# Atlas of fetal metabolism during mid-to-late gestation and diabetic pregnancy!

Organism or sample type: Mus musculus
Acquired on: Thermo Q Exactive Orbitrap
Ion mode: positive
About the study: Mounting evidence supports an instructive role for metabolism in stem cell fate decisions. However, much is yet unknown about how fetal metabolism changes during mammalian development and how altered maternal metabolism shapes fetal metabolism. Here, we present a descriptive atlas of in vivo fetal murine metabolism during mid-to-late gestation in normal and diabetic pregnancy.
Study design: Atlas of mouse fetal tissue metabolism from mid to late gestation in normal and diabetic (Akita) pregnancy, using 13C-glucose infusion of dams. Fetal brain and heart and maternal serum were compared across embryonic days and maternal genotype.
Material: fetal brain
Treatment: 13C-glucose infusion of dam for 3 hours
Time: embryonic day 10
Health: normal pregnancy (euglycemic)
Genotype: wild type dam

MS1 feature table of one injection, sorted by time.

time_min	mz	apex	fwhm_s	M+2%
13.10	339.040	8.1e3	23	-
13.10	113.060	7.8e3	300	-
13.10	87.056	6.8e3	20	-
13.10	231.143	6.3e3	30	-
13.10	173.017	5.9e3	13	-
13.16	123.040	1.2e5	426	14
13.16	175.150	5.8e4	20	-
13.16	175.084	3.3e4	30	-
13.16	212.010	3.3e4	17	-
13.16	212.068	1.4e4	30	-
13.16	188.175	1.1e4	50	-
13.16	113.071	1.1e4	260	-
13.16	176.961	9.3e3	142	-
13.16	198.007	9.1e3	222	-
13.16	258.155	8.7e3	20	-
13.16	172.169	8.3e3	231	-
13.16	205.004	8.3e3	204	-
13.16	280.983	8.2e3	245	-
13.16	214.179	7.1e3	82	-
13.16	182.117	6.8e3	124	-
13.21	137.071	1.4e5	30	-
13.21	212.050	1.7e4	27	-
13.21	158.921	1.3e4	215	-
13.21	336.914	7.6e3	13	-
13.21	232.117	7.6e3	198	-
13.21	570.996	7.2e3	61	-
13.21	288.252	7.1e3	297	-
13.21	201.148	5.7e3	51	-
13.21	237.122	5.5e3	13	-
13.27	165.067	2.4e4	392	-
13.27	220.177	5.5e3	20	-
13.32	166.064	3.0e4	423	-
13.32	260.010	1.1e4	201	-
13.32	213.111	7.1e3	132	-
13.32	217.081	6.7e3	181	-
13.32	596.288	6.5e3	76	-
13.32	164.008	6.3e3	34	-
13.38	218.984	2.8e4	235	-
13.38	217.949	2.5e4	259	-
13.38	242.998	2.3e4	218	-
13.38	240.924	1.4e4	93	-
13.38	212.122	1.3e4	37	-
13.38	206.138	6.8e3	287	-
13.38	154.086	6.3e3	208	-
13.38	200.200	6.1e3	115	-
13.38	159.124	5.4e3	34	-
13.44	189.161	1.7e4	14	-
13.44	189.122	1.1e4	24	-
13.44	82.014	7.1e3	273	-
13.44	232.190	4.6e3	52	-
13.50	142.948	1.0e5	293	-
13.50	451.118	3.2e4	20	-
13.50	400.222	2.9e4	24	-
13.50	201.972	2.5e4	235	-
13.50	189.124	2.3e4	17	-
13.50	189.141	1.8e4	24	-
13.50	252.162	1.5e4	24	-
13.50	309.093	1.3e4	34	-
13.50	473.100	1.2e4	17	-
13.50	233.098	1.1e4	24	-
13.50	183.974	8.1e3	167	-
13.50	303.920	8.0e3	114	-
13.50	353.206	6.8e3	80	-
13.50	104.043	6.3e3	55	-
13.50	118.091	5.4e3	137	-
13.55	203.006	5.7e4	225	-
13.55	190.131	5.4e4	31	-
13.55	211.116	4.3e4	27	-
13.55	144.113	3.6e4	27	-
13.55	354.034	1.9e4	245	-
13.55	239.932	1.4e4	280	-
13.55	262.906	1.2e4	145	-
13.55	244.033	1.2e4	201	-
13.55	252.129	1.1e4	24	-
13.55	172.108	9.8e3	27	-
13.55	316.161	5.8e3	41	-
13.55	124.004	5.7e3	48	-
13.55	242.906	5.5e3	77	-
13.55	536.163	4.9e3	31	-
13.61	189.125	3.2e4	20	-
13.61	212.074	2.9e4	107	-
13.61	223.954	2.9e4	276	-
13.61	222.920	1.7e4	280	-
13.61	332.053	1.5e4	204	-
13.61	193.001	1.3e4	221	-
13.61	189.147	1.1e4	70	-
13.61	189.153	1.0e4	17	-
13.61	180.904	8.9e3	215	-
13.61	233.123	8.4e3	14	-
13.61	200.967	6.7e3	101	-
13.61	166.049	4.4e3	17	-
13.67	212.131	4.4e4	125	-
13.67	189.106	1.9e4	24	-
13.67	220.924	1.8e4	262	-
13.67	151.086	8.3e3	286	-
13.67	198.943	7.1e3	157	-
13.67	111.080	6.2e3	270	-
13.67	171.120	6.2e3	263	-
13.67	240.170	5.9e3	188	-
13.67	87.056	4.6e3	55	-
13.72	115.095	5.9e3	294	-
13.84	118.100	6.2e3	77	-
13.89	262.887	9.0e4	28	-
13.89	279.914	5.3e4	28	-
13.89	473.974	9.8e3	21	-
13.89	360.905	8.7e3	21	-
13.89	270.180	8.2e3	208	-
13.89	320.927	7.4e3	31	-
13.89	118.082	5.2e3	229	-
13.95	274.958	8.9e4	28	-
13.95	284.869	4.7e4	28	-
13.95	325.895	1.4e4	24	-
13.95	469.019	1.3e4	24	-
13.95	306.851	1.3e4	28	-
13.95	366.909	9.3e3	21	-
13.95	344.927	8.3e3	21	-
13.95	278.861	6.6e3	14	-
13.95	300.843	5.8e3	18	-
13.95	211.169	4.9e3	84	-
13.95	249.195	4.3e3	31	-
14.01	212.086	5.8e4	267	-
14.01	226.107	6.3e3	133	-
14.01	316.927	5.4e3	14	-
14.01	354.283	4.6e3	35	-
14.07	376.016	5.0e3	35	-
14.07	392.286	4.6e3	14	-
14.07	157.060	4.4e3	53	-
14.13	135.080	5.0e3	52	-
14.13	167.047	4.8e3	31	-
14.24	100.039	5.8e3	263	-
14.24	227.138	5.0e3	56	-
14.30	337.898	1.7e5	28	-
14.30	354.924	1.2e5	24	-
14.30	342.853	4.7e4	28	-
14.30	400.894	2.0e4	28	-
14.30	405.849	1.0e4	21	-
14.30	342.201	7.2e3	130	-
14.30	227.200	5.1e3	28	-
14.30	205.118	4.6e3	32	-
14.36	212.127	4.9e4	39	-
14.36	212.175	4.8e4	35	-
14.36	359.880	4.5e4	28	-
14.36	364.835	3.6e4	24	-
14.36	386.817	1.2e4	21	-
14.36	118.120	6.4e3	56	-
14.36	216.195	4.5e3	70	-
14.36	116.107	4.4e3	35	-
14.42	156.990	8.7e3	269	-
14.42	152.070	5.0e3	70	-
14.42	221.073	4.7e3	46	-
14.48	212.063	4.0e4	25	-
14.48	246.242	4.6e3	25	-
14.48	166.049	4.3e3	56	-
14.65	212.011	4.7e4	81	-
14.65	212.059	4.5e4	63	-
14.65	153.050	4.7e3	112	-
14.65	201.148	4.2e3	21	-
14.72	143.048	8.2e3	256	-
14.72	138.066	5.5e3	57	-
14.77	164.066	2.3e5	420	-
14.77	139.017	1.3e5	316	-
14.77	141.050	5.2e4	316	-
14.77	193.094	4.9e4	273	-
14.77	275.090	3.1e4	280	-
14.77	274.056	2.7e4	273	-
14.77	163.032	2.6e4	293	-
14.77	257.148	2.6e4	283	-
14.77	291.067	1.8e4	266	-
14.77	290.034	1.6e4	276	-
14.77	197.008	1.4e4	276	-
14.77	157.028	1.2e4	306	-
14.77	188.091	9.8e3	304	-
14.77	370.981	9.2e3	160	-
14.77	354.022	9.0e3	245	-
14.77	173.136	7.6e3	314	-
14.77	163.075	7.1e3	283	-
14.77	92.071	6.8e3	260	-
14.77	245.149	6.4e3	35	-
14.77	250.179	6.3e3	112	-
14.77	287.221	6.0e3	101	-
14.77	179.010	6.0e3	211	-
14.77	392.286	5.7e3	129	-
14.77	269.004	5.7e3	25	-
14.77	376.004	5.6e3	78	-
14.77	306.180	5.5e3	39	-
14.77	137.081	5.5e3	60	-
14.77	445.163	5.5e3	28	-
14.77	221.023	5.3e3	46	-
14.77	213.184	5.0e3	39	-
14.77	394.187	4.9e3	28	-
14.77	342.169	4.9e3	49	-
14.77	219.988	4.5e3	35	-
14.83	212.055	1.2e4	25	-
14.83	183.137	6.1e3	211	-
14.89	212.063	4.3e4	35	-
14.89	434.890	2.9e4	25	-
14.89	212.071	2.0e4	21	-
14.89	221.016	1.7e4	279	-
14.89	417.864	1.4e4	21	-
14.89	497.886	1.3e4	25	-
